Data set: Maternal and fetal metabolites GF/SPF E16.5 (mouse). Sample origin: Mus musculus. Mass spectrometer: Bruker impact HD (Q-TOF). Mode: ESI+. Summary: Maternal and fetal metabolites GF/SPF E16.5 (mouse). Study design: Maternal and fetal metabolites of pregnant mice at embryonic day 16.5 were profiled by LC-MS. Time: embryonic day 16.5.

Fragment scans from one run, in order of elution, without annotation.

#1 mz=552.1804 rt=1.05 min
above 50% of base peak: [152.058	284.100]
below 15%: [135.033	137.047	153.059	224.042	285.100	311.029	329.041	422.106]

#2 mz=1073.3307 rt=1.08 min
above 50% of base peak: [137.046	269.088	537.169]
15-50%: [138.048	538.173]
below 15%: [152.057	270.086	329.041	539.172	540.166]

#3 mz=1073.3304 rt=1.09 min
above 50% of base peak: [137.045	269.089	537.166]
15-50%: [152.057	538.175]
below 15%: [269.049	511.966	707.214	1041.677	1053.977]

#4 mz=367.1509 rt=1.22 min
above 50% of base peak: [230.087	367.151]
15-50%: [156.084	170.059	182.060	184.074	202.085	247.112	331.134	350.133]

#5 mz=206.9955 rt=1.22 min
above 50% of base peak: [206.995]
15-50%: [150.969]
below 15%: [98.976	136.958	142.970	151.075	164.953	168.979	176.998	205.038]

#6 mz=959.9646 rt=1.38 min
above 50% of base peak: [959.967]
15-50%: [685.326]
below 15%: [452.950	536.868	538.159	622.672	638.588	721.375	921.945	957.984]

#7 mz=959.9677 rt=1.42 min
above 50% of base peak: [959.969]
below 15%: [80.950	519.301	615.763	626.335	826.107	831.890	867.860	922.031	957.989]

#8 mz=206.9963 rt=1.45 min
above 50% of base peak: [206.994]
15-50%: [164.983]
below 15%: [128.938	132.956	134.973	146.968	160.997	176.984	183.973	188.008]

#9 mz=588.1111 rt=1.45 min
above 50% of base peak: [136.063	588.117]
15-50%: [97.031	348.072	428.033]
below 15%: [232.081	507.915	524.059	542.065	543.062]

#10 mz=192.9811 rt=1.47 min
above 50% of base peak: [132.960	192.980]
15-50%: [90.951	148.976	150.968	173.985]
below 15%: [102.950	149.964	164.977	174.967]

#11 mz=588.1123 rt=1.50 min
above 50% of base peak: [136.063	588.114]
15-50%: [428.037	524.062	542.072]
below 15%: [97.027	232.080	348.073	429.033	444.039]

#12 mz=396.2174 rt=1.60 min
above 50% of base peak: [396.218]
below 15%: [84.044	86.060	114.055	129.102	141.011	183.077	307.131	385.177	386.238]

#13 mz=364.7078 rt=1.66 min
above 50% of base peak: [364.707]
below 15%: [116.072	129.104	132.070	171.113	195.120	250.156	268.171	279.192	308.185]

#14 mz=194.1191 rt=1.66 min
above 50% of base peak: [86.097	194.119]
15-50%: [107.053	135.043	153.981	171.989	175.122	190.004]
below 15%: [144.958	151.096]

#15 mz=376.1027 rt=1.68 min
above 50% of base peak: [136.062]
15-50%: [376.102]
below 15%: [84.082	137.066	219.021	242.158	279.160	333.777	337.928	345.161]

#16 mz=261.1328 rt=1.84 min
above 50% of base peak: [261.133]
15-50%: [98.977]
below 15%: [86.101	132.103	177.010	188.985	195.025	198.112	219.091	220.041]

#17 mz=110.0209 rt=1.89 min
above 50% of base peak: [87.004	96.009]
15-50%: [78.000	90.946	99.014	106.016]
below 15%: [86.008	97.955	99.949	100.948]

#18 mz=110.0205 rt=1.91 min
above 50% of base peak: [87.005]
15-50%: [88.007	99.015]
below 15%: [78.000	86.075	86.087	95.014	96.011	97.013	106.015]

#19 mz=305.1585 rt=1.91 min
above 50% of base peak: [305.158]
below 15%: [86.102	113.060	139.089	150.101	201.989	203.063	205.088	241.116	291.683]

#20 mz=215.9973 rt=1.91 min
above 50% of base peak: [132.958	150.970	155.975	173.983	209.982]
15-50%: [86.099	129.993	131.935	149.964	191.973]

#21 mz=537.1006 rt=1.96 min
above 50% of base peak: [136.060	537.105]
15-50%: [84.082	293.101	410.025	428.035	433.726	437.146	508.002	527.666]

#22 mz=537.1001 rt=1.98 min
above 50% of base peak: [136.065]
15-50%: [86.098	129.101	264.157	293.094	428.047	437.149	508.005	537.099]
below 15%: [407.691]

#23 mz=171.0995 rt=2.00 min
above 50% of base peak: [171.102]
15-50%: [148.019]
below 15%: [129.933	147.000	147.950	147.989	149.024	149.969	151.183	153.126]

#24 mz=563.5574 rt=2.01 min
above 50% of base peak: [136.064	428.036	508.000]
15-50%: [199.113	451.754	452.758	482.303	557.435	560.267	563.559]

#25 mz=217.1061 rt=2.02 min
above 50% of base peak: [217.106]
15-50%: [173.982]
below 15%: [117.073	132.960	132.984	151.942	155.967	173.078	211.960	215.127]

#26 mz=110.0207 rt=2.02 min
above 50% of base peak: [87.006	96.011	99.015]
15-50%: [77.999	86.007	99.953]
below 15%: [95.012	105.016	106.014]

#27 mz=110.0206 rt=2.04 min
above 50% of base peak: [87.006	96.011	99.015]
15-50%: [77.998	95.010	99.947	100.021	105.016]
below 15%: [86.008]

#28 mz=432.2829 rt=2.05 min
above 50% of base peak: [415.252	432.282]
15-50%: [133.095]
below 15%: [89.061	242.110	252.086	293.928	416.255	422.826	429.745]

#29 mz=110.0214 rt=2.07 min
above 50% of base peak: [87.005]
15-50%: [96.011]
below 15%: [78.001	86.007	88.006	90.100	95.016	99.014	99.950	110.020]

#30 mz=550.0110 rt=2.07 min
above 50% of base peak: [526.996]
15-50%: [115.959	153.070	538.499]
below 15%: [86.096	133.971	148.060	495.238	518.010	547.790]

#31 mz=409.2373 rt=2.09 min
above 50% of base peak: [409.238]
below 15%: [86.098	110.072	120.082	129.103	181.108	217.134	218.138	233.168	245.126]

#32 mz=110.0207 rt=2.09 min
above 50% of base peak: [87.004	96.009]
15-50%: [88.006	89.013	97.951	98.015	99.010]
below 15%: [77.997	78.999	86.862]

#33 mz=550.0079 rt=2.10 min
above 50% of base peak: [526.990]
15-50%: [132.110	138.121	374.077	446.159	527.463	527.505	538.506	545.027	547.490]

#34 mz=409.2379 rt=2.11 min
above 50% of base peak: [120.082	409.239]
15-50%: [86.099	110.067	116.075	132.104	233.166	245.124	261.162]
below 15%: [280.045]

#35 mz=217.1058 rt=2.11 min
above 50% of base peak: [217.104]
15-50%: [132.956]
below 15%: [131.002	142.966	158.997	173.982	174.973	188.124	192.991	212.986]

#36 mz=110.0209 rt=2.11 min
above 50% of base peak: [87.005]
15-50%: [86.007	96.010	99.951]
below 15%: [78.000	82.999	90.941	98.011	99.000]

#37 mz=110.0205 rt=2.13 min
above 50% of base peak: [87.006]
15-50%: [96.009	99.013]
below 15%: [77.999	82.998	86.009	87.053	89.010	98.976	105.015]

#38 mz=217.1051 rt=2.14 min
above 50% of base peak: [217.103]
below 15%: [100.990	132.970	133.062	133.925	141.066	150.969	155.978	174.961	177.020]

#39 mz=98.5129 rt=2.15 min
above 50% of base peak: [87.004	96.010]
15-50%: [86.008]

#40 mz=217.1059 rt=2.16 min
above 50% of base peak: [217.106]
15-50%: [155.978]
below 15%: [132.956	142.962	148.087	150.972	191.995	194.123	203.072	210.004]

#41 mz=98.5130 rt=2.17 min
above 50% of base peak: [87.006]
15-50%: [95.012	96.012	97.012]

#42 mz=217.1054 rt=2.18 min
above 50% of base peak: [217.106]
15-50%: [155.978	192.982	200.141]
below 15%: [115.051	129.103	132.957	133.930	174.976	212.935]

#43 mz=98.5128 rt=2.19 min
above 50% of base peak: [87.004	96.013]
15-50%: [74.973	77.988	80.991	86.007	97.009]
below 15%: [90.948]

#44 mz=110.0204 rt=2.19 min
above 50% of base peak: [87.006	96.009]
15-50%: [78.003	97.012	99.016]
below 15%: [86.011	90.122	95.034	98.951]

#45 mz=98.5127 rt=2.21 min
above 50% of base peak: [87.005]
15-50%: [96.010]
below 15%: [82.995	97.011]

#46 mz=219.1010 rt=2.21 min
above 50% of base peak: [219.101]
15-50%: [117.074]
below 15%: [98.972	103.050	111.045	126.057	143.049	161.060	177.981	200.150]

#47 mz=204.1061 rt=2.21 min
above 50% of base peak: [204.106]
below 15%: [87.057	118.074	120.031	120.955	127.095	159.047	162.006	162.969	187.113]

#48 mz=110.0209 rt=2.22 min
above 50% of base peak: [87.005]
15-50%: [78.001	86.008	96.011]
below 15%: [98.015	98.961	99.012	105.014	108.017	110.020]

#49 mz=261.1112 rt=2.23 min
above 50% of base peak: [261.111]
below 15%: [131.007	158.994	176.024	177.004	195.020	197.142	210.100	219.096	220.098]

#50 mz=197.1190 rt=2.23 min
above 50% of base peak: [173.986]
15-50%: [111.987	129.998	132.960	142.956	150.970	155.978	179.109	197.117]
below 15%: [133.105]

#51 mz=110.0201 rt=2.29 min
above 50% of base peak: [87.004]
15-50%: [82.999	96.007]
below 15%: [95.107	98.019	99.013]

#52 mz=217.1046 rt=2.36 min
above 50% of base peak: [217.107]
15-50%: [155.980]
below 15%: [98.964	111.046	132.958	136.934	146.105	173.980	174.964	192.971]

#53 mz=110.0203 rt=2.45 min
above 50% of base peak: [87.004	99.014]
15-50%: [82.999	95.013	96.011	98.017]
below 15%: [90.905	99.038]

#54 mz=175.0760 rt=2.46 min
above 50% of base peak: [175.078]
15-50%: [131.053]
below 15%: [74.931	102.950	105.067	128.061	132.960	133.064	145.068	173.091]

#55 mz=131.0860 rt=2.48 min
above 50% of base peak: [131.086]
15-50%: [86.098]
below 15%: [87.043	120.026	128.023]

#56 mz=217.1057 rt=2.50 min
above 50% of base peak: [217.104]
below 15%: [119.089	133.927	142.956	149.016	150.968	151.937	152.947	155.983	174.976]

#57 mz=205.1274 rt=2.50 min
above 50% of base peak: [205.129]
15-50%: [177.063]
below 15%: [111.119	141.019	147.001	149.132	156.997	173.077	186.103	195.037]

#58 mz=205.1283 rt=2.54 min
above 50% of base peak: [205.130]
15-50%: [187.118]
below 15%: [77.006	103.028	149.009	163.976	175.040	181.979	189.094	195.022]

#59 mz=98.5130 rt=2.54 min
above 50% of base peak: [87.005	96.011]
15-50%: [78.000]
below 15%: [95.013]

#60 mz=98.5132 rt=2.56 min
above 50% of base peak: [87.005	96.011]
15-50%: [95.011]

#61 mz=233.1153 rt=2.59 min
above 50% of base peak: [233.119]
below 15%: [76.970	91.051	109.100	116.001	158.067	191.068	192.063	192.984	194.992]

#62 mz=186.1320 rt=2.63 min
above 50% of base peak: [163.116]
15-50%: [157.102	186.134]
below 15%: [118.947	127.973	128.096	143.964	158.014	163.967	182.131]

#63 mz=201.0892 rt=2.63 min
above 50% of base peak: [201.088]
15-50%: [118.944	177.025	187.114	195.019]
below 15%: [136.950	149.013	158.964	164.995	191.099]

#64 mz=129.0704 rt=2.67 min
above 50% of base peak: [129.071]
15-50%: [128.063]
below 15%: [128.042	128.952]

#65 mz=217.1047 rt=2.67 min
above 50% of base peak: [217.107]
15-50%: [173.983]
below 15%: [112.029	132.960	163.117	174.996	196.094	199.175	204.080	212.000]

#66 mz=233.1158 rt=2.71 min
above 50% of base peak: [233.117]
below 15%: [115.055	117.066	149.939	150.065	151.933	158.936	192.981	200.079	202.121]

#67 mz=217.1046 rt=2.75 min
above 50% of base peak: [217.105]
below 15%: [154.941	159.112	163.116	176.120	176.984	191.999	192.996	194.961	195.023]

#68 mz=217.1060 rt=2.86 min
above 50% of base peak: [217.106]
below 15%: [95.090	116.978	133.923	135.933	161.017	174.956	181.037	185.027	192.964]

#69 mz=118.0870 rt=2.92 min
above 50% of base peak: [118.086]
below 15%: [115.051]

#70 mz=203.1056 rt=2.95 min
above 50% of base peak: [203.107]
below 15%: [81.070	120.061	144.980	159.943	179.048]

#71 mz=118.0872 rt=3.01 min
above 50% of base peak: [118.086]
below 15%: [76.935	115.055]

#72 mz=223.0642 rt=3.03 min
above 50% of base peak: [223.062]
15-50%: [119.051	207.033	209.009]
below 15%: [115.999	155.014	163.045	191.000	195.966	210.091]

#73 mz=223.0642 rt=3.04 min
above 50% of base peak: [223.066]
15-50%: [207.034]
below 15%: [112.029	149.016	184.944	191.004	192.007	195.001	208.036	209.012]

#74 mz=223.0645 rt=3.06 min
above 50% of base peak: [223.062]
below 15%: [118.042	141.959	157.983	165.057	187.058	199.099	200.971	207.038	218.023]

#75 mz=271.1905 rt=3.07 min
above 50% of base peak: [271.192]
below 15%: [117.071	181.090	191.071	196.138	208.082	211.104	222.923	231.092	252.207]

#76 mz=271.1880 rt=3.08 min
above 50% of base peak: [271.188]
below 15%: [105.069	147.079	160.918	187.150	206.033	251.201	251.983	255.165	269.209]

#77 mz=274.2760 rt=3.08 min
above 50% of base peak: [274.277]
below 15%: [88.075	117.065	147.118	179.016	197.141	233.144	256.154	256.253	257.163]

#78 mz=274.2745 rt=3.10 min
above 50% of base peak: [274.278]
below 15%: [80.948	119.061	152.937	195.965	197.094	229.104	256.167	263.101	264.097]

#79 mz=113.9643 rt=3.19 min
above 50% of base peak: [90.948	113.964]
15-50%: [90.000	94.024]
below 15%: [99.009	102.009	106.010	108.957]

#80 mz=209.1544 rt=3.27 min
above 50% of base peak: [209.155]
below 15%: [84.960	141.048	145.064	146.098	150.102	161.098	186.992	193.126	194.094]

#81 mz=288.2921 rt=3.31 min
above 50% of base peak: [288.289]
15-50%: [266.938]
below 15%: [137.010	172.950	177.065	184.064	197.007	206.891	268.278	271.100]

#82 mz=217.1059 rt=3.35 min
above 50% of base peak: [217.106]
below 15%: [83.085	133.928	168.954	173.999	174.957	176.027	181.108	188.119	194.995]

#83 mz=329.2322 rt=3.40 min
above 50% of base peak: [329.230]
15-50%: [86.058	140.901	185.094	327.185]
below 15%: [140.973	176.152	176.984	264.986	301.927]

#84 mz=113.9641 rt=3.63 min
above 50% of base peak: [113.964]
15-50%: [90.948	97.037	99.009]
below 15%: [79.056	101.014	108.014]

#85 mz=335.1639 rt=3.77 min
above 50% of base peak: [335.162]
below 15%: [117.133	218.080	233.005	264.904	288.048	292.887	297.947	312.864	333.227]

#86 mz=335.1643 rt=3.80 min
above 50% of base peak: [335.161]
below 15%: [121.049	125.029	133.103	218.926	222.851	233.152	256.179	258.996	262.066]

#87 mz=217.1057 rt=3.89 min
above 50% of base peak: [217.106]
15-50%: [192.999]
below 15%: [129.066	133.930	151.939	156.897	174.960	176.970	200.964	210.924]

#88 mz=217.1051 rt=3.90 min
above 50% of base peak: [217.104]
15-50%: [133.934]
below 15%: [172.119	175.991	177.012	189.018	192.970	193.915	198.908	211.014]

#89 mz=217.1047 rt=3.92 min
above 50% of base peak: [217.105]
15-50%: [192.971]
below 15%: [117.069	140.001	149.014	168.945	177.002	189.126	194.089	195.101]

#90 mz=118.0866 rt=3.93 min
above 50% of base peak: [118.088]
below 15%: [75.929	93.094	98.978	104.943]

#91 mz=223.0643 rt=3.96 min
above 50% of base peak: [223.064]
15-50%: [207.033]
below 15%: [121.103	145.104	146.983	169.038	182.950	193.004	209.009	210.112]

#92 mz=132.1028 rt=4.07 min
above 50% of base peak: [132.103]
15-50%: [86.099	113.964]
below 15%: [98.007	111.018	114.952]

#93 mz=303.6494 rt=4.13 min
above 50% of base peak: [184.074]
15-50%: [149.013	156.993	180.958	196.035	233.060	243.109	268.929	280.973	294.111]

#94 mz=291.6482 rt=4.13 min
above 50% of base peak: [162.946	184.074	198.967	209.042	269.922]
15-50%: [112.989	186.937	236.164	275.118	275.193]

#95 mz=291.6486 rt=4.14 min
above 50% of base peak: [118.920	125.001	151.046	165.038	184.073	213.858	229.958	233.101	268.952	270.036]

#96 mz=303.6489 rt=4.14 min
above 50% of base peak: [88.038	95.083	184.076	190.966	210.969	212.235	214.058	222.043	239.972	295.146]

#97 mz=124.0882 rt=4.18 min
above 50% of base peak: [124.085]
15-50%: [80.051	115.964	117.953	121.036]

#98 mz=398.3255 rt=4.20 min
above 50% of base peak: [398.329]
below 15%: [107.085	197.054	202.917	247.171	264.950	355.785	370.741	379.302	388.079]

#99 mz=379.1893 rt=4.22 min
above 50% of base peak: [379.189]
15-50%: [306.949]
below 15%: [177.009	208.865	260.897	291.201	295.850	324.800	361.318	370.791]

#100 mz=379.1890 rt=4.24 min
above 50% of base peak: [379.188]
below 15%: [242.874	263.949	290.869	312.903	314.819	318.883	345.154	358.894	363.719]

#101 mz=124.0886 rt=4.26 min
above 50% of base peak: [113.963	124.088]
15-50%: [98.986	109.041	115.944	117.961]
below 15%: [114.970	116.974]

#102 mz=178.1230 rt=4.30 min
above 50% of base peak: [178.125]
below 15%: [100.989	119.048	131.043	132.005	136.929	138.093	149.015	153.943	174.048]

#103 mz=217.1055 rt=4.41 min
above 50% of base peak: [217.106]
below 15%: [133.936	151.941	158.016	176.982	193.012	194.949]

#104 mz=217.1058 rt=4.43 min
above 50% of base peak: [217.102]
15-50%: [133.932	215.027]
below 15%: [134.997	151.941	153.948	155.982	192.980	193.007	215.092]

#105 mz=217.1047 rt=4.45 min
above 50% of base peak: [217.105]
15-50%: [132.958]
below 15%: [168.983	169.951	174.949	192.914	203.894	207.127	209.941	210.878]

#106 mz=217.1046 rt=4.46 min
above 50% of base peak: [217.106]
15-50%: [133.934]
below 15%: [84.957	136.923	150.968	159.002	174.960	176.093	200.059	204.048]

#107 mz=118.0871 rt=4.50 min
above 50% of base peak: [118.088]
below 15%: [76.937	85.947	94.943	104.941]

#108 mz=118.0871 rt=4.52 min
above 50% of base peak: [118.088]
below 15%: [76.933	110.975]

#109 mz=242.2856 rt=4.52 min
above 50% of base peak: [242.286]
below 15%: [101.076	116.978	150.975	156.995	161.970	212.912	223.150	237.878	239.006]

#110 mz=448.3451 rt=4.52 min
above 50% of base peak: [448.349]
15-50%: [79.058	272.848	375.007]
below 15%: [96.089	107.087	109.094	213.998	361.849	423.102]

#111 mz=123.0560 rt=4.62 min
above 50% of base peak: [123.056]
below 15%: [88.024]

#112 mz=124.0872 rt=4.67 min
above 50% of base peak: [124.090]
15-50%: [115.960]

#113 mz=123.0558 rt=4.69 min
above 50% of base peak: [123.055]
15-50%: [113.963]
below 15%: [79.056	88.026	99.949	116.973]

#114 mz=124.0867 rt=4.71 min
above 50% of base peak: [124.088]
15-50%: [78.035	81.056]

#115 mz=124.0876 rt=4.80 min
above 50% of base peak: [124.088]
15-50%: [80.049	113.965]
below 15%: [96.045]

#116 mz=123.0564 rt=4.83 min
above 50% of base peak: [123.057]
below 15%: [96.044	97.029	113.963]

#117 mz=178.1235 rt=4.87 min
above 50% of base peak: [178.124]
15-50%: [119.049]
below 15%: [91.052	118.075	131.005	133.974	135.927	137.096	155.969]

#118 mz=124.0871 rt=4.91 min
above 50% of base peak: [124.087]
15-50%: [96.049]
